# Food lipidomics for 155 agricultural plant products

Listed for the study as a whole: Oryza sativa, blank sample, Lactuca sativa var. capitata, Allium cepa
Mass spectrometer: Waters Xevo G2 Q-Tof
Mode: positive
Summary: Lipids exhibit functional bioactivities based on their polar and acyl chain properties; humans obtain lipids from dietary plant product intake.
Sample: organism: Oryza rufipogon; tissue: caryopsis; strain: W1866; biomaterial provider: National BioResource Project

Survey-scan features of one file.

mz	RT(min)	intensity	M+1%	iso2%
1016.945	10.97	8.9e2	-	-
1038.930	10.97	5.9e2	-	-
167.111	10.98	1.1e3	-	-
187.136	10.98	5.8e2	-	-
1054.954	10.99	1.6e3	-	-
900.790	10.99	6.6e2	84	-
237.168	11.00	8.0e2	-	-
195.122	11.00	7.3e2	-	-
1018.891	11.01	1.5e3	28	-
183.103	11.01	9.7e2	-	-
876.801	11.01	7.6e2	55	-
979.874	11.01	6.9e2	-	-
1053.952	11.02	1.7e3	-	-
171.146	11.03	9.2e2	-	-
988.933	11.03	6.4e2	-	-
449.342	11.04	1.2e3	-	-
227.127	11.04	1.0e3	-	-
151.098	11.05	1.3e3	-	-
171.105	11.05	7.0e2	-	-
823.750	11.05	6.1e2	53	-
185.120	11.05	5.9e2	-	-
976.914	11.05	1.6e3	-	-
195.124	11.05	7.8e2	-	-
450.347	11.05	7.5e2	-	-
185.114	11.05	6.1e2	-	-
171.154	11.06	1.2e3	-	-
399.345	11.06	1.1e3	-	-
1033.845	11.06	1.0e3	-	-
1055.960	11.06	6.7e2	-	-
228.195	11.07	1.9e3	-	-
338.346	11.07	6.4e2	-	-
190.958	11.07	1.5e3	-	-
164.958	11.07	7.7e2	-	-
1001.913	11.08	1.8e3	-	-
449.332	11.08	6.4e2	-	-
420.326	11.08	1.1e3	-	-
197.119	11.09	7.6e2	-	-
229.143	11.09	6.1e2	-	-
874.794	11.09	5.9e2	-	-
1002.939	11.09	7.1e2	-	-
1006.935	11.09	6.2e2	-	-
399.346	11.10	1.5e3	-	-
156.116	11.10	9.1e2	-	-
156.138	11.10	8.7e2	-	-
227.198	11.10	6.6e2	-	-
979.857	11.10	6.5e2	-	-
420.318	11.10	1.6e3	-	-
207.157	11.10	7.3e2	-	-
941.837	11.11	7.4e2	-	-
205.086	11.11	7.1e2	-	-
876.794	11.13	9.6e2	-	-
209.115	11.13	6.4e2	-	-
193.142	11.14	9.5e2	-	-
211.135	11.14	8.1e2	-	-
428.373	11.14	6.0e2	-	-
977.920	11.15	1.5e3	-	-
195.122	11.15	6.7e2	-	-
976.930	11.16	1.4e3	-	-
227.125	11.17	1.0e3	-	-
951.903	11.17	6.2e2	-	-
1127.059	11.17	6.1e2	73	-
978.918	11.19	1.6e3	-	-
1079.004	11.19	6.8e2	-	-
237.169	11.20	8.7e2	-	-
309.226	11.20	6.8e2	-	-
1032.955	11.21	1.2e3	79	40
371.313	11.21	1.0e3	-	-
1079.991	11.21	8.4e2	42	-
163.132	11.21	7.4e2	-	-
898.775	11.21	6.1e2	-	-
169.084	11.21	6.1e2	-	-
327.082	11.23	6.9e2	-	-
173.083	11.24	6.2e2	-	-
157.087	11.24	6.1e2	-	-
1118.996	11.25	1.2e3	36	-
1011.859	11.25	1.0e3	-	-
169.089	11.25	8.8e2	-	-
207.161	11.25	8.4e2	-	-
1010.871	11.27	1.8e3	-	-
1119.022	11.27	7.3e2	60	-
990.798	11.27	6.5e2	-	-
1002.939	11.28	1.5e3	-	-
995.911	11.28	8.9e2	-	-
449.344	11.28	6.7e2	-	-
1059.961	11.30	9.3e2	-	-
1058.981	11.30	9.0e2	-	-
205.084	11.30	6.8e2	-	-
255.160	11.30	6.0e2	-	-
190.956	11.31	1.4e3	-	-
169.086	11.31	1.1e3	-	-
902.827	11.31	6.3e2	-	-
260.147	11.31	6.0e2	-	-
188.959	11.32	1.4e3	-	-
171.147	11.32	1.2e3	-	-
1059.983	11.32	7.3e2	-	-
1011.879	11.33	7.9e2	-	-
1009.869	11.34	1.8e3	-	-
449.337	11.34	6.6e2	-	-
211.133	11.35	7.4e2	-	-
338.334	11.35	7.3e2	-	-
255.159	11.36	7.0e2	-	-
149.935	11.39	1.1e3	-	-
876.789	11.39	8.0e2	-	-
1058.967	11.39	7.0e2	-	-
171.151	11.40	1.3e3	-	-
1056.951	11.42	1.1e3	-	-
185.117	11.43	1.0e3	-	-
371.321	11.43	7.3e2	-	-
293.177	11.43	6.4e2	-	-
193.145	11.45	1.2e3	-	-
413.267	11.45	6.2e2	-	-
244.189	11.45	6.1e2	-	-
477.376	11.45	7.0e2	-	-
130.163	11.45	6.3e2	-	-
1035.864	11.46	6.4e2	-	-
309.234	11.47	1.0e3	-	-
227.201	11.47	9.2e2	-	-
149.932	11.48	1.7e3	-	-
213.112	11.48	9.4e2	-	-
195.142	11.49	1.0e3	-	-
188.965	11.49	9.3e2	-	-
393.291	11.49	6.9e2	-	-
227.129	11.49	1.1e3	-	-
444.400	11.49	6.9e2	-	-
226.184	11.50	8.3e2	-	-
420.315	11.50	1.5e3	25	-
211.133	11.50	7.6e2	-	-
267.147	11.50	7.3e2	-	-
445.410	11.52	1.3e3	-	-
153.096	11.52	8.7e2	-	-
163.136	11.52	7.9e2	-	-
239.128	11.52	6.4e2	-	-
182.190	11.52	6.0e2	-	-
225.152	11.53	9.6e2	-	-
207.161	11.53	8.2e2	-	-
874.765	11.53	9.2e2	-	-
399.346	11.53	1.2e3	-	-
978.906	11.53	9.2e2	-	-
420.319	11.54	1.7e3	22	42
190.960	11.54	1.3e3	-	-
444.406	11.54	1.2e3	-	-
371.321	11.55	1.0e3	-	-
114.093	11.55	7.8e2	-	-
227.133	11.55	7.1e2	-	-
193.146	11.55	1.1e3	-	-
185.119	11.55	7.0e2	-	-
449.339	11.56	1.2e3	-	-
195.128	11.56	6.8e2	-	-
1004.944	11.56	1.4e3	-	-
199.171	11.56	7.0e2	-	-
876.794	11.56	6.9e2	-	-
444.415	11.56	6.2e2	-	-
201.110	11.57	8.1e2	-	-
225.116	11.57	6.4e2	-	-
338.344	11.57	6.2e2	-	-
227.129	11.57	1.2e3	-	-
102.093	11.57	5.9e2	-	-
114.090	11.58	6.5e2	-	-
183.103	11.59	1.1e3	-	-
139.045	11.59	7.5e2	-	-
205.087	11.59	6.8e2	-	-
229.145	11.59	6.1e2	-	-
976.917	11.59	6.9e2	-	-
130.124	11.59	6.5e2	-	-
413.269	11.60	7.9e2	-	-
449.327	11.60	1.1e3	-	-
1040.947	11.61	1.8e3	-	-
171.104	11.61	8.7e2	-	-
371.314	11.61	8.6e2	-	-
444.400	11.61	7.5e2	-	-
171.133	11.61	7.1e2	-	-
139.049	11.61	6.7e2	-	-
832.880	11.61	6.3e2	-	-
155.107	11.61	5.9e2	-	-
167.111	11.62	6.0e2	-	-
309.231	11.62	7.4e2	-	-
205.091	11.63	8.4e2	-	-
293.177	11.63	6.4e2	-	-
413.264	11.63	9.5e2	-	-
1003.913	11.63	8.9e2	-	-
151.094	11.63	7.7e2	-	-
195.131	11.64	7.2e2	-	-
211.132	11.64	6.2e2	-	-
371.323	11.64	1.1e3	-	-
444.406	11.65	1.3e3	-	-
338.339	11.65	6.1e2	-	-
241.142	11.65	6.1e2	-	-
213.117	11.66	7.3e2	-	-
1040.944	11.66	9.0e2	-	-
413.267	11.66	7.3e2	-	-
139.046	11.67	7.4e2	-	-
171.154	11.67	1.2e3	-	-
125.929	11.67	6.2e2	-	-
169.090	11.67	1.1e3	-	-
1003.934	11.67	8.3e2	-	-
421.323	11.67	7.6e2	-	-
111.094	11.67	6.7e2	-	-
384.350	11.67	6.3e2	-	-
876.808	11.69	8.3e2	-	-
338.343	11.69	6.1e2	-	-
